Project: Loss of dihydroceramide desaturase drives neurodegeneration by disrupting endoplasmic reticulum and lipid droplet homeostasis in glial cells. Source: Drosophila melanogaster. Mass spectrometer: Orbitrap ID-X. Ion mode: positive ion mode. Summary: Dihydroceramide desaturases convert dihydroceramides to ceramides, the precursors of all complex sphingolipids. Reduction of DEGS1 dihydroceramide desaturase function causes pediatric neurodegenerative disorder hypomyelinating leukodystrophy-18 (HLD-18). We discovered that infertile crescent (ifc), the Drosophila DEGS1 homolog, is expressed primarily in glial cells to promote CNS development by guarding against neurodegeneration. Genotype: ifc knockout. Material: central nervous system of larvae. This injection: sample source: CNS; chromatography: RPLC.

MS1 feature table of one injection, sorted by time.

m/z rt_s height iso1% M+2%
860.573 846 4.9e4 37 -
1058.427 846 4.6e4 - -
895.455 846 4.4e4 - -
742.533 846 4.2e4 - -
969.439 846 3.9e4 117 -
817.643 846 1.9e5 - -
906.502 846 1.4e5 46 -
1148.410 846 8.5e4 47 -
1170.392 846 4.1e4 57 -
768.494 847 1.9e5 45 12
1126.429 847 1.4e5 - -
973.451 847 1.2e5 - -
750.013 847 9.8e4 - -
859.475 847 6.7e4 62 -
744.453 847 5.3e4 - -
559.393 847 4.5e4 77 -
888.495 847 4.1e4 - -
403.233 847 4.0e4 - -
1051.407 847 3.9e4 - -
821.510 847 9.7e4 30 -
1104.447 847 8.8e4 61 -
856.650 847 8.7e4 53 -
810.478 847 8.7e4 - -
862.483 847 7.2e4 67 -
936.568 847 4.9e4 - -
749.512 847 4.4e4 - -
1117.284 847 3.9e4 154 -
951.469 847 1.8e5 - -
753.021 847 1.4e5 22 -
814.490 847 1.3e5 - -
756.479 847 1.2e5 - -
851.492 847 9.6e4 - -
1057.424 847 7.1e4 - -
741.528 847 6.8e4 99 -
1106.293 847 5.9e4 113 -
882.477 847 5.4e4 58 -
840.501 847 5.1e4 59 -
818.646 848 9.5e4 40 -
947.959 848 4.7e4 - -
831.480 848 4.6e4 69 -
600.468 848 4.5e4 - -
731.572 848 1.3e5 - -
848.484 848 4.7e4 143 -
730.569 848 2.0e5 64 -
786.609 848 7.3e4 - -
778.461 848 4.1e4 - -
852.495 848 4.0e4 - -
757.482 849 6.5e4 - -
779.554 849 4.9e4 74 -
651.486 849 4.2e4 - -
804.489 850 4.9e4 - -
676.518 850 2.1e5 48 -
661.482 850 2.0e5 34 -
570.458 850 5.4e4 - -
1011.497 850 4.2e4 - -
647.467 851 2.0e5 38 -
880.500 851 1.2e5 - -
882.597 851 9.0e4 - -
641.385 851 4.5e4 - -
752.623 851 1.1e5 34 -
652.515 851 8.5e4 48 -
1034.482 851 6.7e4 - -
881.594 852 2.8e5 - -
936.653 852 6.5e4 - -
650.482 852 6.1e4 - -
1049.443 852 4.1e4 - -
738.507 852 2.8e5 47 12
751.619 852 2.6e5 - -
1033.478 852 1.3e5 - -
859.521 852 1.1e5 - -
873.482 852 9.0e4 - -
658.510 852 4.1e4 - -
1055.460 853 1.0e5 - -
376.313 853 4.0e4 54 -
632.492 853 4.9e4 39 -
809.260 855 4.5e4 - -
780.229 855 1.8e5 37 -
806.241 855 7.1e4 - -
892.541 855 5.2e4 - -
612.163 856 1.3e5 41 38
817.259 856 9.5e4 75 52
438.379 856 4.8e4 - -
1392.006 856 4.7e4 85 -
700.427 856 4.6e4 - -
904.385 856 4.4e4 - -
521.456 857 1.5e5 30 -
860.421 857 9.2e4 38 15
748.542 857 8.8e4 - -
749.580 857 6.8e4 36 -
636.450 857 6.4e4 32 -
922.638 857 6.1e4 - -
838.439 857 5.7e4 60 -
964.474 857 4.1e4 - -
641.406 857 3.9e4 - -
556.442 857 3.9e4 41 -
879.497 857 2.1e5 - -
706.439 857 1.1e5 42 -
882.403 857 6.7e4 42 -
1056.464 857 5.9e4 - -
763.596 857 5.0e4 48 -
707.533 857 4.5e4 - -
808.570 857 4.8e4 55 -
1077.442 859 6.4e4 51 -
431.384 861 1.1e5 - -
680.480 861 8.2e4 26 -
877.422 861 5.6e4 - -
460.269 861 1.3e5 - -
495.497 861 1.1e5 18 -
855.440 861 7.9e4 - -
722.617 861 5.9e4 - -
1254.838 861 4.0e4 68 -
833.458 862 1.5e5 42 13
811.476 862 7.3e4 - -
1395.016 862 8.3e4 80 38
744.554 862 6.0e4 47 -
1134.421 862 4.7e4 - -
494.493 862 2.8e5 - -
804.476 862 2.5e5 51 -
679.476 862 1.8e5 - -
784.500 862 1.0e5 24 -
798.460 862 1.0e5 - -
692.523 862 8.9e4 51 -
528.411 862 7.8e4 - -
847.617 862 7.3e4 58 -
889.454 862 6.8e4 - -
608.489 862 6.6e4 - -
736.633 862 5.2e4 - -
996.406 862 5.0e4 54 -
719.465 862 4.8e4 - -
752.538 862 4.6e4 - -
820.443 862 4.6e4 52 -
958.458 863 1.8e5 53 18
812.624 863 1.5e5 48 13
826.458 863 4.7e4 53 -
936.476 863 1.4e5 44 -
980.440 863 1.3e5 50 13
710.491 863 4.6e4 - -
1024.403 863 4.3e4 54 -
1416.998 863 4.3e4 - -
530.348 864 1.3e5 37 -
861.632 864 7.0e4 66 -
502.316 864 5.5e4 - -
856.443 864 4.4e4 - -
799.464 864 4.7e4 - -
1156.403 864 4.0e4 68 -
1002.421 864 7.5e4 48 -
721.502 866 6.3e4 - -
743.483 866 6.1e4 - -
549.488 867 1.6e5 37 -
468.390 867 5.4e4 - -
738.528 867 2.1e5 51 12
742.583 867 1.2e5 57 15
976.481 867 9.9e4 52 -
448.291 867 9.6e4 - -
955.503 867 7.8e4 40 -
840.506 867 6.0e4 - -
766.557 867 5.6e4 58 -
932.517 867 5.4e4 44 -
716.523 867 4.7e4 61 -
836.494 867 3.9e4 - -
863.513 868 1.1e5 48 -
954.499 868 1.7e5 - -
760.565 868 7.2e4 - -
857.674 868 5.5e4 58 -
722.505 868 5.1e4 - -
815.610 869 9.3e4 - -
998.463 869 5.1e4 - -
844.662 869 4.0e4 34 -
757.590 869 4.0e4 - -
846.523 869 7.2e4 - -
794.510 869 4.7e4 - -
814.607 870 2.1e5 - -
800.591 870 2.0e5 50 12
907.610 870 1.9e5 33 -
1444.037 870 9.0e4 84 40
756.586 870 8.9e4 - -
1081.476 870 7.2e4 - -
885.537 870 6.4e4 34 -
843.658 870 6.3e4 - -
924.385 870 5.8e4 - -
789.611 871 1.6e5 59 24
512.504 871 7.8e4 41 -
1186.781 871 7.0e4 56 -
461.273 871 4.8e4 - -
800.442 871 4.4e4 45 -
962.669 871 4.3e4 84 -
884.534 871 2.2e5 - -
905.512 871 1.4e5 48 -
930.401 871 9.9e4 - -
1059.494 871 8.6e4 53 20
472.436 871 5.4e4 31 -
1062.400 871 5.0e4 - -
775.596 872 2.0e5 44 -
864.455 872 1.7e5 44 14
1375.974 872 1.6e5 82 34
274.274 872 9.2e4 - -
369.306 872 8.0e4 42 -
772.443 872 7.1e4 46 -
899.497 872 6.1e4 55 -
794.425 872 5.9e4 - -
